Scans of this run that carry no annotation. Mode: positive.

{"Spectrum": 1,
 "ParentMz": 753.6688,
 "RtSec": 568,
 "mz": [59.064,88.113,362.280,392.307,393.297,453.389,471.408,494.418,510.451,511.468,524.472,551.497,570.505,612.518,694.499,694.526,751.256,753.668],
 "height": [0.10,0.02,0.01,0.02,0.01,0.01,0.01,0.01,0.01,0.01,0.01,0.01,0.01,0.01,0.02,0.01,0.01,1.00]}

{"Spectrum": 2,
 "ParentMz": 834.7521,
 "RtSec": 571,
 "mz": [88.114,547.469,575.501,603.531,834.745],
 "height": [0.65,0.02,0.27,0.06,1.00]}

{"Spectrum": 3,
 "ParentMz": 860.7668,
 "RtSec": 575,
 "mz": [88.114,547.468,549.486,573.486,575.500,601.516,843.700,860.762],
 "height": [0.49,0.02,0.02,0.03,0.05,0.24,0.02,1.00]}

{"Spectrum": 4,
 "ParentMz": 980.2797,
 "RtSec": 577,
 "mz": [147.066,207.032,221.083,281.051,291.232,295.102,341.017,355.070,369.120,415.036,429.086,503.106,655.493,821.665,822.664,963.253,963.721,980.274],
 "height": [0.01,0.01,0.03,0.07,0.01,0.01,0.03,0.08,0.01,0.02,0.12,0.09,0.01,0.02,0.02,0.01,0.17,1.00]}

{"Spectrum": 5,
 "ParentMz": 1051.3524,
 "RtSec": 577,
 "mz": [88.113,102.130,184.080,253.145,791.696,821.627,821.651,821.684,822.634,938.563,1051.356],
 "height": [0.17,0.01,0.04,0.02,0.01,0.04,0.07,0.01,0.07,0.07,1.00]}

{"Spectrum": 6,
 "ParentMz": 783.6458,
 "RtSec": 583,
 "mz": [59.063,60.084,184.072,185.075,467.407,491.393,495.435,523.464,543.439,583.441,600.502,724.499,781.184,783.638],
 "height": [0.03,0.01,0.09,0.01,0.02,0.01,0.02,0.02,0.01,0.01,0.01,0.01,0.01,1.00]}

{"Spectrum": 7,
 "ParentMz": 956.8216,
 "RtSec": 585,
 "mz": [88.113,429.369,461.319,601.514,605.541,637.472,745.595,771.663,772.643,794.814,871.683,873.691,874.697,896.529,898.702,921.764,939.764,956.816],
 "height": [0.07,0.01,0.01,0.01,0.02,0.01,0.02,0.01,0.01,0.01,0.02,0.01,0.12,0.01,0.02,0.02,0.02,1.00]}

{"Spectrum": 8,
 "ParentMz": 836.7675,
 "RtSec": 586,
 "mz": [88.114,549.485,577.517,836.763],
 "height": [0.67,0.04,0.25,1.00]}

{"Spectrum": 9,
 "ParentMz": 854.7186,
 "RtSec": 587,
 "mz": [184.074,269.225,339.285,509.454,533.451,535.468,555.438,567.441,569.456,597.487,599.496,601.517,613.523,625.516,772.645,836.789,837.691,854.716],
 "height": [0.02,0.02,0.01,0.03,0.13,0.06,0.03,0.02,0.02,0.04,0.02,0.01,0.03,0.04,0.13,0.03,0.06,1.00]}

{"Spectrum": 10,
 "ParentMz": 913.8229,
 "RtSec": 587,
 "mz": [88.114,576.503,600.504,601.516,602.520,603.533,604.536,613.486,614.479,616.499,625.516,626.517,878.724,896.737],
 "height": [0.20,0.05,0.05,0.48,1.00,0.20,0.43,0.04,0.06,0.04,0.04,0.08,0.05,0.41]}

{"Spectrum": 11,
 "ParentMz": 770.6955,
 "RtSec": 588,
 "mz": [468.409,469.415,470.412,471.420,494.426,495.424,495.442,496.433,497.441,498.453,524.461,525.465,551.492,552.497,553.495,580.516,581.534,770.701],
 "height": [0.05,0.08,0.11,0.04,0.03,0.05,0.04,0.10,0.07,0.05,0.06,0.05,0.04,0.07,0.05,0.04,0.06,1.00]}

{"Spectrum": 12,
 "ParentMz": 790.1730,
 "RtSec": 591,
 "mz": [184.072,491.423,492.508,493.423,495.435,519.437,549.484,551.496,551.516,573.474,573.492,601.525,603.536,605.531,605.553,756.546,772.543,773.657],
 "height": [1.00,0.42,0.17,0.51,0.51,0.30,0.31,0.42,0.18,0.58,0.23,0.19,0.26,0.19,0.64,0.21,0.21,0.27]}

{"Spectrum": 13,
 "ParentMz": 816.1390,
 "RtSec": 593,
 "mz": [184.074,185.079,263.241,313.269,481.431,495.435,517.419,519.442,521.450,543.441,549.500,575.504,577.516,599.483,599.511,758.545,758.588,799.674],
 "height": [1.00,0.09,0.04,0.05,0.09,0.10,0.34,0.40,0.17,0.05,0.06,0.21,0.31,0.06,0.25,0.05,0.05,0.09]}

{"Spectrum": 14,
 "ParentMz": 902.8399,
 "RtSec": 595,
 "mz": [74.098,88.113,100.112,102.128,184.074,601.519,603.537,787.598,815.703,885.699],
 "height": [0.12,0.03,0.04,1.00,0.04,0.06,0.07,0.08,0.12,0.09]}

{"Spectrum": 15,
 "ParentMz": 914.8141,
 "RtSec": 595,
 "mz": [88.114,599.499,601.517,603.533,615.497,897.751,914.807],
 "height": [0.41,0.02,0.18,0.43,0.03,0.09,1.00]}

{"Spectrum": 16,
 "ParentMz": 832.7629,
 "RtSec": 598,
 "mz": [263.237,519.436,533.455,535.470,537.485,545.457,547.471,549.484,559.470,561.487,573.487,575.500,587.502,589.516,601.517,615.535,797.698,815.709],
 "height": [0.03,0.05,0.28,1.00,0.06,0.03,0.45,0.05,0.11,0.44,0.42,0.09,0.43,0.04,0.20,0.06,0.03,0.18]}

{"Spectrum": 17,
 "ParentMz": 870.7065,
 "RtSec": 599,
 "mz": [243.211,261.221,263.237,313.274,317.248,337.273,547.472,571.470,573.484,575.500,577.516,597.484,599.500,601.516,625.518,835.715,853.723,867.964],
 "height": [0.04,0.14,0.07,0.05,0.05,0.06,0.08,0.39,0.93,0.78,0.04,0.73,0.62,0.19,0.07,0.21,1.00,0.05]}

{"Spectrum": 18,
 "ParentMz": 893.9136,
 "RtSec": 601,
 "mz": [88.114,116.143,117.147,577.519,806.564,828.665,858.689,875.698,876.760],
 "height": [0.05,1.00,0.15,0.04,0.05,0.05,0.03,0.08,0.05]}

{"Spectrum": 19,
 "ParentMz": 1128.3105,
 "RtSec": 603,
 "mz": [207.032,221.084,281.051,295.102,341.017,355.069,369.120,415.035,429.087,503.105,577.123,651.136,873.208,1111.278,1128.311],
 "height": [0.01,0.02,0.04,0.01,0.02,0.10,0.01,0.01,0.10,0.03,0.01,0.01,0.01,0.03,1.00]}

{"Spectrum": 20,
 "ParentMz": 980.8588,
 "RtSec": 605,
 "mz": [88.112,100.113,102.128,281.049,355.065,369.351,429.086,429.368,430.375,445.364,927.766,963.728,980.857],
 "height": [0.01,0.01,0.20,0.01,0.01,0.01,0.01,0.01,0.01,0.01,0.01,0.03,1.00]}

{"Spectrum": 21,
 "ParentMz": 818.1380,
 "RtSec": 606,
 "mz": [184.076,519.432,520.533,521.451,523.474,545.452,547.470,549.493,551.503,575.499,577.522,579.524,601.513,601.527,603.533,782.769,800.574,800.789],
 "height": [0.48,1.00,0.16,0.98,0.14,0.40,0.27,0.16,0.07,0.20,0.36,0.17,0.37,0.21,0.07,0.11,0.08,0.38]}

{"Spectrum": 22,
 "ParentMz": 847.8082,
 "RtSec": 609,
 "mz": [547.472,548.475,549.486,550.489,551.503,552.507,573.487,574.490,575.502,576.505,577.519,578.522,601.518,602.521,603.535,604.537,812.719,830.729],
 "height": [0.46,0.74,0.66,1.00,0.17,0.30,0.52,0.93,0.35,0.69,0.06,0.12,0.29,0.69,0.06,0.16,0.10,0.42]}

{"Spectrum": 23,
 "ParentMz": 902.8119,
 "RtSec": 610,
 "mz": [74.098,340.289,600.502,601.509,602.512,603.519,604.523,605.527,787.585,815.704,867.756,884.766,885.765],
 "height": [0.09,0.03,0.16,0.39,0.83,1.00,0.95,0.62,0.04,0.04,0.04,0.05,0.83]}

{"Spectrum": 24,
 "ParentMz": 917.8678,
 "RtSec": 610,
 "mz": [88.113,89.116,602.520,603.532,604.536,605.544,606.553,616.499,618.517,661.410,830.704,882.768,900.770,900.806,914.872],
 "height": [0.94,0.10,0.05,0.07,0.17,0.59,1.00,0.07,0.04,0.04,0.03,0.06,0.25,0.05,0.03]}

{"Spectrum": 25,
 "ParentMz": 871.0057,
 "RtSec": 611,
 "mz": [261.224,287.238,313.271,523.475,547.468,549.487,551.490,551.515,571.469,573.484,575.500,577.514,597.485,599.501,601.522,603.529,625.518,853.724],
 "height": [0.08,0.09,0.08,0.17,0.13,0.81,0.07,0.11,0.26,1.00,0.58,0.08,0.74,0.71,0.11,0.14,0.07,0.80]}

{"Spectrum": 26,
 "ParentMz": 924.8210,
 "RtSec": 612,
 "mz": [575.502,576.505,577.508,578.519,579.522,599.501,601.515,602.520,603.523,604.535,605.539,624.502,625.510,626.519,627.530,650.518,651.523,907.765],
 "height": [0.21,0.58,0.60,0.21,0.18,0.38,0.39,0.43,0.50,0.13,0.13,0.18,0.38,0.18,1.00,0.18,0.23,0.96]}

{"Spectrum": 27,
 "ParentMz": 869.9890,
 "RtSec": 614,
 "mz": [88.113,89.116,184.071,250.248,537.493,561.479,572.571,572.590,574.494,580.526,589.521,598.605,599.500,782.565,782.591,851.753,852.719,852.815],
 "height": [1.00,0.32,0.14,0.08,0.10,0.22,0.33,0.14,0.16,0.11,0.15,0.10,0.24,0.41,0.23,0.11,0.12,0.11]}

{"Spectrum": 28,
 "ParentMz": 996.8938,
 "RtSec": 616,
 "mz": [88.114,89.117,116.144,996.882],
 "height": [0.11,0.02,0.28,1.00]}

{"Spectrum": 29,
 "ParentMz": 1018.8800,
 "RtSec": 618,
 "mz": [88.113,407.221,549.483,550.491,575.506,576.493,578.525,702.464,703.462,822.752,854.692,854.716,854.747,958.713,958.753,1000.666,1001.708,1018.880],
 "height": [0.12,0.01,0.02,0.02,0.01,0.01,0.01,0.01,0.01,0.02,0.01,0.02,0.02,0.01,0.01,0.03,0.16,1.00]}

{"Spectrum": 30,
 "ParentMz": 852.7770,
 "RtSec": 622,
 "mz": [264.245,549.490,550.493,551.502,552.504,553.508,554.515,555.513,575.504,576.506,577.511,578.513,579.516,580.536,581.540,606.544,607.554,852.778],
 "height": [0.01,0.03,0.02,0.08,0.08,0.11,0.13,0.06,0.06,0.05,0.16,0.19,0.14,0.03,0.02,0.01,0.01,1.00]}

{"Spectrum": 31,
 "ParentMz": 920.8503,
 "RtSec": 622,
 "mz": [88.113,613.890,614.893,615.896,616.898,920.850],
 "height": [0.07,0.26,0.74,1.00,0.36,0.65]}

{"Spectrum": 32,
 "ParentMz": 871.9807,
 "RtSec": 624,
 "mz": [184.076,250.255,550.491,572.482,572.574,573.487,574.490,575.503,576.513,598.486,598.586,600.492,601.506,784.559,784.583,854.718,854.760,854.827],
 "height": [0.20,0.21,0.31,0.18,0.85,0.46,0.47,0.37,0.51,0.53,0.60,0.27,0.27,0.21,1.00,0.51,0.27,0.23]}

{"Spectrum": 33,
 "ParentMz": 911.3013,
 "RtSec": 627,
 "mz": [577.517,599.504,601.515,603.531,605.543,606.844,607.854,608.864,609.873,610.876,611.870,611.886,612.881,627.535,810.589,883.770,900.794,911.302],
 "height": [0.07,0.10,0.16,0.14,0.07,0.15,0.23,0.12,0.18,0.12,0.04,0.03,0.05,0.10,0.03,0.07,0.06,1.00]}

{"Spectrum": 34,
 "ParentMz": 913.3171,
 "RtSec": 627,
 "mz": [264.270,287.237,591.532,592.535,608.857,609.865,610.871,611.876,612.884,613.515,614.522,625.514,626.516,894.857,895.766,895.862,896.775,913.319],
 "height": [0.05,0.06,0.51,0.27,0.22,0.23,0.20,0.13,0.07,0.09,0.07,0.08,0.07,0.12,0.07,0.09,0.12,1.00]}

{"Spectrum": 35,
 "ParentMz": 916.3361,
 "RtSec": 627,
 "mz": [602.523,610.870,611.877,612.883,613.891,614.896,616.543,617.543,618.557,899.787,916.336],
 "height": [0.01,0.04,0.41,0.38,0.14,0.01,0.03,0.02,0.02,0.01,1.00]}

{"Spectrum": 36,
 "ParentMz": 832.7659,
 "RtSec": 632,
 "mz": [343.194,533.489,535.506,537.521,547.465,547.480,551.504,559.505,561.521,563.537,573.487,575.490,587.530,589.556,772.556,815.712,815.741,832.767],
 "height": [0.03,0.19,0.30,0.43,0.05,0.02,0.03,0.47,0.18,0.09,0.09,0.04,0.14,0.05,0.08,0.05,0.19,1.00]}

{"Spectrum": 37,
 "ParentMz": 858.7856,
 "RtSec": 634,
 "mz": [559.503,561.523,563.537,572.477,573.468,573.496,575.503,585.524,587.537,589.554,599.505,601.519,763.524,823.737,841.761,858.777],
 "height": [0.26,0.30,0.38,0.02,0.01,0.03,0.04,0.21,0.06,0.02,0.07,0.04,0.02,0.01,0.30,1.00]}

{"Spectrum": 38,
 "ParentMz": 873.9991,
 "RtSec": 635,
 "mz": [184.073,573.493,574.484,574.595,575.501,576.506,576.603,577.525,578.525,599.499,600.506,600.602,601.519,602.512,758.589,786.593,856.744,856.866],
 "height": [0.09,0.16,0.22,0.13,0.51,1.00,0.06,0.08,0.10,0.22,0.78,0.11,0.12,0.11,0.09,0.43,0.55,0.05]}

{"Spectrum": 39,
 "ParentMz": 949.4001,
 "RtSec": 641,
 "mz": [74.100,88.113,89.116,102.129,116.144,601.516,603.540,604.525,605.544,612.883,613.888,627.554,644.940,645.947,864.669,889.712,932.771,949.397],
 "height": [0.02,0.21,0.04,0.20,0.05,0.03,0.05,0.06,0.02,0.13,0.06,0.02,0.32,0.19,0.02,0.06,0.03,1.00]}

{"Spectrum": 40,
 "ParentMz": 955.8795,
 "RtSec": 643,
 "mz": [315.268,316.270,578.518,580.532,604.533,605.547,606.550,632.567,634.581,653.546,654.550,655.562,656.566,658.582,681.577,682.578,920.809,938.818],
 "height": [0.11,0.07,0.05,0.07,0.06,0.43,0.71,0.09,0.06,0.36,0.79,0.35,0.77,0.09,0.06,0.17,0.07,1.00]}

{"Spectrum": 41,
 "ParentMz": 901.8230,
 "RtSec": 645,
 "mz": [577.521,578.522,580.545,599.512,600.503,601.518,602.523,602.626,603.539,604.535,606.555,627.534,628.540,786.599,884.784,884.876,898.932],
 "height": [0.03,0.05,0.04,0.05,0.10,0.46,1.00,0.07,0.22,0.63,0.05,0.05,0.06,0.11,0.27,0.07,0.05]}

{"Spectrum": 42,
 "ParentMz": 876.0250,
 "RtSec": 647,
 "mz": [575.504,576.507,576.545,577.514,578.525,587.544,588.537,589.567,590.520,590.552,601.516,602.519,603.529,604.540,788.606,840.759,858.774],
 "height": [0.57,0.83,0.23,0.50,1.00,0.04,0.05,0.05,0.06,0.05,0.29,0.84,0.07,0.06,0.04,0.04,0.31]}

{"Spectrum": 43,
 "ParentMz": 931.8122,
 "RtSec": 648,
 "mz": [575.503,576.506,578.520,601.518,602.522,603.533,604.536,605.549,606.552,629.549,630.552,631.564,632.567,633.581,634.584,657.580,658.584,914.821],
 "height": [0.06,0.09,0.08,0.09,0.17,0.39,0.62,0.11,0.21,0.19,0.39,0.62,1.00,0.18,0.38,0.07,0.18,0.24]}

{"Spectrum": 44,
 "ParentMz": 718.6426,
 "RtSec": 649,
 "mz": [184.072,369.350,603.530,718.646],
 "height": [0.04,1.00,0.04,0.43]}

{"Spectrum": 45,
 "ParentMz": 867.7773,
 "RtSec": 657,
 "mz": [579.533,580.536,867.786],
 "height": [0.15,0.30,1.00]}

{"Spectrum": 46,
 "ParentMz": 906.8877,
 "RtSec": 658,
 "mz": [551.503,577.517,579.533,605.547,607.561,633.578,889.819],
 "height": [0.05,0.32,0.23,1.00,0.77,0.42,0.05]}

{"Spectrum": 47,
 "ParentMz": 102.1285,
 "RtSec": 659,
 "mz": [57.073,58.069,60.048,60.085,72.083,74.099,102.129],
 "height": [0.02,0.51,0.55,0.18,0.11,0.34,1.00]}

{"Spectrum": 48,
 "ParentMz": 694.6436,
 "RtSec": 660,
 "mz": [369.351,579.532,694.645],
 "height": [0.31,1.00,0.10]}

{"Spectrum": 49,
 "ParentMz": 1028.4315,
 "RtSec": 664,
 "mz": [88.114,634.932,635.939,636.945,759.989,760.025,760.994,761.029,903.349,1028.429],
 "height": [0.02,0.34,0.58,0.03,0.02,0.03,0.02,0.08,0.05,1.00]}

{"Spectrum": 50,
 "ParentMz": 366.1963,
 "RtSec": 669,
 "mz": [88.114,181.079,201.047,219.068,223.113,265.122,279.094,331.216,331.951,349.209],
 "height": [0.74,0.06,0.12,0.03,0.04,0.03,1.00,0.04,0.06,0.04]}

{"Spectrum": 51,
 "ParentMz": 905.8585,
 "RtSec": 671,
 "mz": [59.063,578.516,591.575,603.530,604.533,605.546,606.549,607.560,608.562,632.565,888.799,888.841],
 "height": [0.03,0.09,0.04,0.27,0.58,0.45,1.00,0.04,0.07,0.07,0.04,0.04]}

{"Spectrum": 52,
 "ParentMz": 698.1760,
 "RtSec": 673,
 "mz": [370.350,521.137,594.166,638.154,656.168,698.176],
 "height": [0.03,0.10,0.14,1.00,0.08,0.51]}

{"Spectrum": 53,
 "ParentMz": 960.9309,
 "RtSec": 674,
 "mz": [575.500,577.516,603.532,605.547,631.564,633.577,659.594,661.609,663.625,687.626,689.639,943.862],
 "height": [0.06,0.28,0.44,0.15,0.06,0.07,0.25,1.00,0.08,0.29,0.03,0.06]}

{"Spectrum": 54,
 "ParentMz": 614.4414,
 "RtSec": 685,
 "mz": [133.085,175.098,177.113,221.144,235.114,267.003,280.998,281.016,295.031,411.212,429.234,549.348,555.169,563.346,579.523,597.381,597.454,614.443],
 "height": [0.02,0.02,0.02,0.02,0.02,0.02,0.01,0.03,0.02,0.02,0.19,0.02,0.04,0.03,0.06,0.01,0.03,1.00]}

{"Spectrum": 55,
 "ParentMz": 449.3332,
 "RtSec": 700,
 "mz": [59.064,88.114,102.130,256.215,348.138,362.221,364.105,366.176,368.357,371.966,389.124,389.156,414.281,414.307,414.332,431.247,432.302],
 "height": [1.00,0.07,0.05,0.04,0.03,0.08,0.04,0.09,0.05,0.06,0.06,0.04,0.04,0.09,0.11,0.04,0.04]}

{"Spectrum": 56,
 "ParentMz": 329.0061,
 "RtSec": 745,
 "mz": [88.113,98.985,102.128,174.992,176.990,181.052,183.991,250.998,252.997,268.934,268.998,269.189,270.141,312.152,312.192,312.222,312.324,329.004],
 "height": [0.17,0.86,0.08,0.40,0.20,0.08,0.03,0.20,0.37,0.05,0.04,0.03,0.09,0.06,0.04,0.03,0.07,1.00]}

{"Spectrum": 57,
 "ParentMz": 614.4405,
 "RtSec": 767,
 "mz": [89.062,100.113,103.040,133.087,177.112,191.092,221.139,235.118,281.012,295.033,429.232,555.167,563.341,579.372,579.535,597.384,597.456,614.446],
 "height": [0.01,0.01,0.01,0.02,0.01,0.01,0.01,0.01,0.02,0.01,0.14,0.03,0.03,0.04,0.04,0.02,0.02,1.00]}

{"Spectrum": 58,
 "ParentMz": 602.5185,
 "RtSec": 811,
 "mz": [88.113,133.086,177.115,416.257,417.260,525.221,585.445,602.511],
 "height": [0.51,0.02,0.02,0.04,0.06,0.02,0.03,1.00]}

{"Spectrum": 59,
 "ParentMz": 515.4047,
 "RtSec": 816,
 "mz": [55.019,88.113,89.007,101.109,102.127,115.022,116.146,125.108,143.017,161.025,329.215,347.221,413.269,414.269,432.206,437.208,455.221,515.411],
 "height": [0.02,0.11,0.02,0.03,0.02,0.03,0.02,0.01,0.22,0.03,0.27,0.02,0.02,0.09,0.02,0.11,0.33,1.00]}

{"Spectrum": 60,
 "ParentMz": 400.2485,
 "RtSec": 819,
 "mz": [74.098,88.113,271.155,382.319,383.278,400.249],
 "height": [0.03,1.00,0.06,0.03,0.08,0.55]}

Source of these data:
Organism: Homo sapiens
Sample: method: positive mode; clinical group: control (non-SIDS death); material: postmortem serum
Dataset: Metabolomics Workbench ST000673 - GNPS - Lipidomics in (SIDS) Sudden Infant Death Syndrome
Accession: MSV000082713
